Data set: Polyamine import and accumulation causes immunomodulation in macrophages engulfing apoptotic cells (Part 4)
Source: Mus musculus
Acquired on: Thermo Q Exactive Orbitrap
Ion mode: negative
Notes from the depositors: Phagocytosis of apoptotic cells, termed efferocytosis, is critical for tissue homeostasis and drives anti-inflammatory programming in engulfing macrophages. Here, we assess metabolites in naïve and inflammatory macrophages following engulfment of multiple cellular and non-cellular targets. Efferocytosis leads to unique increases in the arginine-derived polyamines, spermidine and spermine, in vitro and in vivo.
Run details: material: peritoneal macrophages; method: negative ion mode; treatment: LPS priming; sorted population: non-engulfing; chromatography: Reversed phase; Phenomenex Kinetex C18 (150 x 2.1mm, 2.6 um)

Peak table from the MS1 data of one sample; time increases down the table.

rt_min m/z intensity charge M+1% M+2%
1.34 89.994 1.4e4 - - -
1.34 101.979 1.0e4 - - -
1.34 102.026 9.6e3 - - -
1.35 213.185 6.4e3 - - -
1.35 188.938 2.3e4 - - -
1.35 154.989 8.2e3 - - -
1.36 162.892 4.9e4 - - -
1.36 116.923 2.1e4 - - -
1.36 97.028 9.4e3 - - -
1.37 167.996 6.9e3 - - -
1.38 116.932 1.7e4 - - -
1.38 338.962 7.5e3 - - -
1.38 115.022 8.0e3 - - -
1.38 144.945 5.9e3 - - -
1.39 96.959 5.4e4 - - -
1.39 156.920 4.0e4 - - -
1.39 156.894 3.2e4 - - -
1.39 154.025 6.9e3 - - -
1.40 186.928 6.9e3 - - -
1.41 78.984 5.6e3 - - -
1.41 108.027 7.6e3 - - -
1.42 116.923 2.2e4 - - -
1.42 142.024 1.3e4 - - -
1.42 84.950 8.6e3 - - -
1.42 109.022 6.2e3 - - -
1.43 158.892 1.9e4 - - -
1.43 161.893 1.9e4 - - -
1.43 88.047 8.0e3 - - -
1.44 116.932 1.6e4 - - -
1.44 173.117 7.2e3 - - -
1.44 132.922 2.5e4 - - -
1.44 118.941 1.1e4 - - -
1.44 190.928 7.0e3 - - -
1.44 85.993 6.9e3 - - -
1.44 144.073 6.8e3 - - -
1.44 125.059 6.6e3 - - -
1.44 118.028 6.4e3 - - -
1.45 126.904 2.6e4 - - -
1.45 138.018 1.7e4 - - -
1.45 120.995 9.1e3 - - -
1.45 164.082 7.6e3 - - -
1.47 130.094 7.4e3 - - -
1.48 154.025 6.6e3 - - -
1.49 122.966 1.6e4 - - -
1.49 112.988 1.4e4 - - -
1.49 132.019 7.3e3 - - -
1.49 118.917 6.8e3 - - -
1.50 178.902 2.5e4 - - -
1.50 156.954 1.4e4 - - -
1.50 96.976 1.3e4 - - -
1.50 137.890 1.2e4 - - -
1.50 190.964 5.7e3 - - -
1.50 107.940 5.7e3 - - -
1.50 161.011 5.6e3 - - -
1.51 146.964 2.5e4 - - -
1.51 90.970 1.4e4 - - -
1.51 195.905 9.2e3 - - -
1.51 156.000 7.8e3 - - -
1.51 96.027 7.4e3 - - -
1.51 131.000 7.1e3 - - -
1.52 155.000 1.3e5 - - -
1.52 100.984 1.1e5 - - -
1.52 99.924 1.9e4 - - -
1.52 116.932 1.6e4 - - -
1.52 76.968 1.6e4 - - -
1.52 118.013 1.3e4 - - -
1.52 166.956 1.1e4 - - -
1.52 169.011 7.8e3 - - -
1.52 178.962 7.3e3 - - -
1.52 115.002 6.7e3 - - -
1.52 134.023 6.7e3 - - -
1.52 145.024 6.3e3 - - -
1.53 134.972 7.5e4 - - -
1.53 194.905 5.6e4 - - -
1.53 172.957 2.6e4 - - -
1.53 116.923 2.1e4 - - -
1.53 138.018 1.6e4 - - -
1.53 138.909 1.6e4 - - -
1.53 119.060 7.0e3 - - -
1.53 93.995 6.6e3 - - -
1.53 156.964 6.0e3 - - -
1.53 152.082 5.9e3 - - -
1.54 95.979 1.7e4 - - -
1.54 132.029 1.6e4 - - -
1.54 119.945 1.2e4 - - -
1.54 112.026 8.3e3 - - -
1.54 92.010 5.9e3 - - -
1.54 159.938 5.7e3 - - -
1.55 136.890 9.4e4 - - -
1.55 135.893 3.7e4 - - -
1.55 138.018 1.5e4 - - -
1.55 294.936 8.0e3 - - -
1.55 139.039 7.8e3 - - -
1.55 98.965 7.6e3 - - -
1.55 156.997 6.0e3 - - -
1.55 101.982 5.6e3 - - -
1.56 118.925 7.6e4 - - -
1.56 132.981 2.3e4 - - -
1.56 116.923 2.0e4 - - -
1.56 132.899 1.6e4 - - -
